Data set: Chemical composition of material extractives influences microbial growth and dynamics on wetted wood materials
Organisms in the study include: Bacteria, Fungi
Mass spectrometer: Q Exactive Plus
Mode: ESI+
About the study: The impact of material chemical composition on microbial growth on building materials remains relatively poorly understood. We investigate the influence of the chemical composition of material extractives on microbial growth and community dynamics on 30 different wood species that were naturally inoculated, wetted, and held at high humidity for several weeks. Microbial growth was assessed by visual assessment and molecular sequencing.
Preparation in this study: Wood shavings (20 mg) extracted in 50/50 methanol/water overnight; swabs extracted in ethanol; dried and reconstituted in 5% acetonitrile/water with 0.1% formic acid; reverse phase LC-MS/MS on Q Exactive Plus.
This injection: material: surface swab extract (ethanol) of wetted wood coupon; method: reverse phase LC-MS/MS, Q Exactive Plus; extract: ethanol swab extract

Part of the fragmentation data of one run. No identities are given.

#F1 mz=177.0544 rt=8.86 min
[
55.935|31
75.026|33
96.961|130
107.950|30
113.964|32
114.971|41
117.935|64
120.081|36
128.951|132
135.945|49
149.023|999
150.026|60
]

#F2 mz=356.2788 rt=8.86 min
[
118.077|196
159.080|55
159.116|35
160.125|66
161.096|999
162.100|51
175.112|70
176.120|389
177.091|436
249.185|997
250.189|57
]

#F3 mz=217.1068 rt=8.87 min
[
69.070|81
83.049|217
89.059|43
96.961|50
101.060|95
111.044|489
111.116|54
128.950|42
155.070|999
156.073|46
173.081|740
174.084|47
199.096|94
217.106|601
]

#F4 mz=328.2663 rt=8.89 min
[
57.948|35
75.026|647
84.977|49
93.037|70
98.984|999
117.073|68
137.059|90
147.044|48
168.881|48
175.039|108
186.035|47
286.219|100
]

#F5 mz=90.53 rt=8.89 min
[
56.965|999
61.007|45
65.039|194
70.013|75
72.081|323
82.014|46
84.920|48
]

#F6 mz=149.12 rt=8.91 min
[
59.049|514
73.065|999
74.068|49
82.017|46
87.028|79
93.033|37
96.033|123
104.008|48
105.032|72
105.039|77
121.028|272
130.966|50
132.003|129
145.017|48
]

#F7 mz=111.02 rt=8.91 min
[
56.965|834
61.007|798
69.070|133
70.013|999
72.937|229
77.999|336
78.999|430
79.018|374
79.997|154
83.997|97
87.004|231
88.004|617
89.002|221
98.961|111
]

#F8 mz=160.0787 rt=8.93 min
[
75.026|491
84.960|999
92.053|390
99.969|65
101.060|93
105.069|88
113.964|276
117.070|187
118.032|654
119.957|65
120.028|73
125.986|91
133.065|854
134.068|82
]

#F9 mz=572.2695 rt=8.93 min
[
161.059|34
163.075|179
167.070|999
177.091|43
181.050|43
181.085|84
193.086|318
201.091|34
237.111|37
520.436|33
]

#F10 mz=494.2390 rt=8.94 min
[
70.084|52
114.129|55
133.064|105
133.905|58
153.018|221
237.091|318
251.106|67
261.128|118
269.759|60
279.138|999
280.141|66
297.149|336
414.862|62
463.870|60
]

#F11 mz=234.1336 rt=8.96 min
[
83.049|59
100.112|87
101.060|36
111.044|328
117.971|38
155.070|390
163.005|61
173.081|699
189.021|111
199.097|108
217.107|999
218.111|79
]

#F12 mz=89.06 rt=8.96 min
[
61.028|155
70.065|780
72.044|999
72.081|343
89.059|267
]

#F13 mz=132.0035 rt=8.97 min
[
72.937|347
73.065|133
75.026|119
78.999|398
79.997|155
87.044|72
88.004|477
89.002|235
98.961|89
105.070|67
113.964|315
115.964|999
117.960|494
129.980|73
]

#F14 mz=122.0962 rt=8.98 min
[
56.965|398
61.007|890
70.013|999
70.980|32
77.020|57
79.018|355
86.025|56
122.096|127
]

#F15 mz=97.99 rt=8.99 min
[
56.050|383
56.965|704
60.892|57
68.993|105
71.049|168
71.940|92
72.937|999
77.999|610
79.054|327
79.991|83
80.935|66
81.070|578
87.004|326
90.948|335
]

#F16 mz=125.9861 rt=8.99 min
[
56.965|71
67.054|83
67.935|93
69.070|65
79.054|277
81.070|642
83.049|79
84.960|999
85.945|88
107.085|76
108.961|115
109.065|231
109.101|336
111.020|108
]

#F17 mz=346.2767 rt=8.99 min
[
75.026|999
89.041|59
93.036|85
117.073|173
230.211|32
286.219|661
287.221|79
304.230|321
]

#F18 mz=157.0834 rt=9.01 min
[
56.965|227
69.070|111
74.937|227
78.997|79
81.070|35
83.049|76
93.070|33
95.085|34
97.992|34
102.091|38
106.992|63
115.964|750
139.111|34
157.083|999
]

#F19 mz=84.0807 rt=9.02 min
[
55.054|137
56.050|147
84.081|999
]

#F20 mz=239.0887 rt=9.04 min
[
59.049|242
66.071|33
85.106|32
91.054|58
103.075|55
105.033|999
149.059|41
163.075|832
180.108|44
214.113|40
239.088|404
]

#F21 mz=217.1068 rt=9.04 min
[
55.054|44
69.070|86
83.049|249
89.060|42
101.060|103
111.044|531
111.117|51
127.075|51
155.070|999
156.073|59
173.081|807
174.084|57
199.097|66
217.106|628
]

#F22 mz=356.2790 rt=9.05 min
[
118.078|161
160.124|56
161.096|999
162.100|58
175.112|31
176.119|301
177.091|427
249.185|820
250.188|83
]

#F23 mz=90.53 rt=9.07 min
[
56.965|999
61.007|161
64.911|84
65.039|155
72.081|628
]

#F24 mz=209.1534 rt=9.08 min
[
59.049|152
84.960|999
125.986|160
]

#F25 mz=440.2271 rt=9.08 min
[
73.076|42
163.075|103
167.070|999
191.030|49
193.086|232
209.796|48
252.313|48
420.831|52
]

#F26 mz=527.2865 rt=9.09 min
[
72.081|633
120.081|569
136.076|34
140.997|30
171.149|112
181.049|238
182.081|133
219.149|999
220.152|37
247.144|235
281.148|54
429.172|34
]

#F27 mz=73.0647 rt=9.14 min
[
51.120|104
64.383|119
65.203|126
67.861|109
73.065|999
]

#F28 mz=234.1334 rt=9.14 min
[
83.049|65
100.112|99
101.060|59
111.044|221
155.070|390
163.005|64
173.081|601
189.021|72
193.131|51
199.096|58
217.106|999
218.110|56
]

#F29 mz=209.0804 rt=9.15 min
[
59.049|108
84.960|999
125.986|203
]

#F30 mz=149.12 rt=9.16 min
[
59.049|518
73.065|999
74.068|35
82.017|40
87.028|62
93.033|37
96.033|109
104.008|48
105.032|53
105.039|70
121.028|262
130.966|37
132.003|113
145.017|51
]

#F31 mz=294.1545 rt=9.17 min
[
111.007|35
115.039|251
129.018|215
139.002|31
157.049|999
158.053|31
]

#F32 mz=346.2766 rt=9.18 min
[
75.026|999
93.037|69
117.073|132
242.231|31
286.219|599
304.230|242
]

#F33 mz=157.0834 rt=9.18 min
[
56.965|184
69.070|88
74.937|175
78.997|67
81.070|30
93.069|64
95.085|31
97.065|76
106.992|84
111.080|29
115.964|571
121.101|28
139.112|57
157.083|999
]

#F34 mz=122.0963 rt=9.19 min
[
56.965|386
61.007|817
70.013|999
77.020|57
79.018|383
86.026|51
122.096|117
]

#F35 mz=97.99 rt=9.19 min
[
56.049|751
56.965|866
71.049|253
72.937|999
77.998|269
79.054|186
81.070|662
87.004|306
90.947|170
95.102|145
]

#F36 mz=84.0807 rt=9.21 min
[
51.026|339
56.049|500
84.081|999
]

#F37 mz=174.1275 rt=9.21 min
[
67.054|78
95.085|62
101.060|51
104.009|197
109.101|374
110.105|130
122.019|136
130.966|97
131.086|54
132.004|817
132.081|126
133.008|69
150.014|152
174.128|999
]

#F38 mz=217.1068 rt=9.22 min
[
55.054|44
69.070|84
72.937|32
83.049|244
89.059|46
101.060|126
111.044|524
111.117|42
155.070|999
156.074|49
173.081|778
174.084|44
199.097|77
217.106|649
]

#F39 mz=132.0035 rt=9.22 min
[
72.937|201
73.065|116
75.026|122
78.999|412
79.997|188
83.997|89
87.044|96
88.004|483
89.002|283
95.012|77
98.961|93
113.964|247
115.964|999
117.959|467
]

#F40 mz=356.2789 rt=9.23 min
[
118.077|162
160.124|50
161.096|999
162.100|65
175.112|56
176.119|300
177.091|491
249.184|881
250.188|84
]

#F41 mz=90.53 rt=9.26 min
[
56.965|999
65.038|91
70.013|158
70.981|99
72.081|697
73.047|73
84.875|69
]

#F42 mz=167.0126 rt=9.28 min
[
59.049|68
73.065|184
84.960|999
85.945|33
108.961|50
111.021|58
124.956|80
125.964|73
125.986|55
126.972|80
142.967|106
149.023|36
]

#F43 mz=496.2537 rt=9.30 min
[
107.049|999
133.065|247
147.080|121
161.095|56
187.111|315
281.153|77
]

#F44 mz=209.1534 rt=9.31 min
[
59.049|201
84.960|999
85.963|36
125.986|194
149.060|35
]

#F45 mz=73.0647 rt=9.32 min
[
52.461|127
58.603|125
62.232|129
73.065|999
]

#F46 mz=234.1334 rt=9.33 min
[
83.049|59
100.112|93
101.059|57
111.044|247
155.070|421
173.081|570
189.021|71
199.096|95
207.031|53
217.107|999
218.111|55
]

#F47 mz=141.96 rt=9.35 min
[
55.054|47
56.965|98
60.045|77
61.007|784
70.013|999
77.020|69
79.018|412
86.025|41
95.085|57
97.101|38
100.957|40
102.013|35
]

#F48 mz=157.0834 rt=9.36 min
[
56.965|169
69.070|99
74.938|169
81.070|28
93.070|29
97.065|82
97.953|28
97.991|30
102.091|36
113.963|27
115.964|683
139.075|31
139.112|66
157.083|999
]

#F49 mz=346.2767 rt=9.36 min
[
75.026|999
89.042|40
93.037|97
117.073|152
230.211|36
242.230|38
286.219|661
287.222|74
304.229|249
]

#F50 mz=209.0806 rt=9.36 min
[
59.049|121
84.960|999
125.986|157
149.060|44
177.054|55
191.070|43
]

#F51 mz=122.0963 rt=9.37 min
[
56.965|398
61.007|858
70.013|999
77.020|69
79.018|358
86.026|46
122.096|147
]

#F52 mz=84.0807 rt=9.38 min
[
56.049|318
59.922|146
67.017|216
84.081|999
]

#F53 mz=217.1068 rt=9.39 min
[
55.054|55
69.070|89
83.049|231
85.065|37
89.059|54
101.060|106
104.071|34
111.044|439
111.116|36
155.070|999
156.073|42
173.081|810
199.096|64
217.106|661
]

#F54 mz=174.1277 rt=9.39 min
[
67.054|57
81.070|53
83.049|55
104.008|182
109.101|237
111.044|61
122.019|154
130.966|158
132.003|853
132.081|156
133.007|71
150.014|76
155.070|66
174.127|999
]

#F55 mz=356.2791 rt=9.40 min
[
118.078|175
133.101|47
160.125|31
161.096|999
175.112|32
176.119|350
177.091|415
249.184|859
250.189|83
]

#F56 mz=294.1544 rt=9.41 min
[
111.008|35
115.039|200
129.018|197
133.049|35
157.049|999
158.053|64
215.128|76
259.153|69
]

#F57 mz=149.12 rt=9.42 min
[
59.049|484
73.065|999
74.068|51
87.028|47
93.033|35
96.033|83
104.008|44
105.033|65
121.028|223
132.004|88
145.017|36
]

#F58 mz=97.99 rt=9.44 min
[
56.050|999
56.965|384
72.937|189
76.972|94
77.999|112
79.054|210
79.975|91
81.070|162
90.947|160
]

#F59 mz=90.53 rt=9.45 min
[
56.965|999
65.039|277
70.980|64
72.081|479
]

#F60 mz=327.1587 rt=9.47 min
[
75.026|198
98.984|999
114.010|47
127.112|48
131.049|66
133.065|256
135.080|48
137.060|827
151.075|73
163.076|475
170.995|53
233.036|69
245.032|60
263.044|71
]

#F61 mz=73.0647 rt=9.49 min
[
54.464|123
73.065|999
]

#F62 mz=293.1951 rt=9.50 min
[
101.059|52
115.039|196
129.018|186
157.049|999
]

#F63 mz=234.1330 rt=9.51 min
[
83.049|32
100.112|102
101.060|56
111.044|202
155.070|360
173.081|561
189.021|49
199.096|69
217.107|999
218.110|86
]

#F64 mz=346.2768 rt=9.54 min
[
75.026|999
93.036|71
117.073|149
137.060|155
163.076|36
242.231|86
286.219|598
287.222|80
304.230|278
]

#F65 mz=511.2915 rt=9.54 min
[
55.054|30
72.081|630
120.081|602
123.044|33
166.086|129
171.149|55
219.149|999
220.153|50
247.143|182
265.155|54
]

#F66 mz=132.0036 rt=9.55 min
[
72.937|142
73.065|139
75.026|120
78.999|394
79.997|175
87.044|79
88.004|475
89.002|283
91.054|53
98.961|97
105.070|75
113.964|225
115.964|999
117.959|552
]

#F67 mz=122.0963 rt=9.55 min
[
56.965|369
61.007|896
70.012|999
77.020|67
79.018|367
86.025|42
122.096|181
]

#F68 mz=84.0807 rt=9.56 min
[
56.050|295
80.086|257
84.081|999
]

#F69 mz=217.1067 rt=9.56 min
[
55.054|63
69.070|90
83.049|228
89.059|47
101.060|122
111.044|519
111.116|47
155.070|999
156.073|60
173.080|791
174.084|51
199.096|76
199.147|55
217.106|698
]

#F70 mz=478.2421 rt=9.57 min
[
85.028|195
97.028|69
107.049|80
133.065|64
187.111|62
197.060|81
199.075|57
211.075|999
213.091|62
225.091|231
237.092|64
279.138|293
281.153|836
297.148|188
]

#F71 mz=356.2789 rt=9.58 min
[
118.077|182
159.081|56
160.124|63
161.096|999
162.100|51
175.112|47
176.119|357
177.091|386
249.184|885
250.188|55
]

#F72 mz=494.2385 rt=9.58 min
[
85.028|62
99.080|178
107.049|72
199.076|58
211.075|162
213.091|96
223.075|314
237.091|347
251.107|168
261.127|146
279.137|999
280.141|90
297.148|853
298.152|81
]

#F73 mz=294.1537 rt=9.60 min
[
88.076|36
115.039|222
129.018|199
157.049|999
158.053|58
]

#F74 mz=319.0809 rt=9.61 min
[
80.023|42
83.063|37
114.091|60
123.044|215
139.003|40
147.044|200
157.048|43
165.053|69
167.034|999
186.221|309
193.958|38
216.242|35
226.888|39
]

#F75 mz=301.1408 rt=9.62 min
[
75.026|365
137.060|999
156.975|408
230.251|437
261.021|444
286.048|493
]

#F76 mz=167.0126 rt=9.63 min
[
59.049|76
73.065|266
84.938|41
84.960|999
85.945|54
108.962|62
111.021|66
124.956|120
125.964|64
125.986|47
126.955|46
126.972|63
142.967|139
149.023|74
]

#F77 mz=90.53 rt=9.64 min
[
56.965|911
64.046|140
65.038|351
66.935|128
70.012|197
71.956|137
72.081|999
84.987|140
]

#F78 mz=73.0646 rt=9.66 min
[
53.340|149
73.065|999
]

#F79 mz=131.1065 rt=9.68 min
[
72.937|112
73.065|91
75.026|97
77.999|114
78.999|194
83.997|33
87.004|71
88.004|268
89.059|48
98.961|34
112.967|36
113.964|999
115.964|547
127.979|70
]

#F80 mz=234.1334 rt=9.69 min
[
100.112|72
101.060|70
111.044|212
155.070|411
173.081|577
189.021|59
199.097|71
217.107|999
]

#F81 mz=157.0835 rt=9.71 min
[
56.965|184
69.070|108
74.937|170
93.070|32
95.085|35
97.064|85
97.991|38
102.091|34
111.080|37
115.964|663
116.070|31
121.101|29
139.112|70
157.083|999
]

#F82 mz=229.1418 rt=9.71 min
[
55.935|103
57.070|93
96.961|83
101.964|80
109.101|107
119.975|87
128.951|77
135.946|78
145.929|301
149.060|94
163.940|394
186.222|123
187.225|999
229.141|683
]

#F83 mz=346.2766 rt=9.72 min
[
75.026|999
93.037|91
117.073|179
242.230|69
286.219|636
287.222|81
304.230|280
]

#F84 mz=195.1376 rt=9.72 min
[
72.937|125
81.033|115
89.060|168
112.967|91
113.941|87
113.964|999
127.979|64
131.951|51
135.044|48
149.023|118
154.966|51
163.075|179
177.091|54
195.138|59
]

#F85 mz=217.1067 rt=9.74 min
[
55.054|43
69.070|79
81.070|40
83.049|257
101.060|106
111.044|509
111.116|43
155.070|999
156.073|51
173.081|815
174.084|50
199.097|79
217.106|698
]

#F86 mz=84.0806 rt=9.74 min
[
56.050|277
81.982|207
84.080|999
]

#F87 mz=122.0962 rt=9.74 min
[
56.965|397
61.007|832
70.013|999
77.020|69
79.018|365
86.025|50
122.096|246
]

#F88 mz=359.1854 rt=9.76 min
[
75.026|714
117.072|78
132.142|66
133.064|241
136.052|89
137.060|999
138.065|55
151.075|722
163.075|292
165.092|66
177.091|148
179.953|62
207.888|66
224.163|76
]

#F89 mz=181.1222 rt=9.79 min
[
56.942|75
72.937|93
81.070|46
95.049|48
95.085|43
97.969|313
98.984|171
100.956|62
113.963|999
127.015|47
127.979|63
140.951|50
141.958|306
141.983|37
]

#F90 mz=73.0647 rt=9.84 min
[
55.054|139
55.058|141
56.049|154
58.601|146
63.425|134
73.065|999
]

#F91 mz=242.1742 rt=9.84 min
[
97.969|57
119.026|51
121.101|68
141.959|391
155.003|65
160.990|88
200.201|337
200.237|999
201.241|127
]
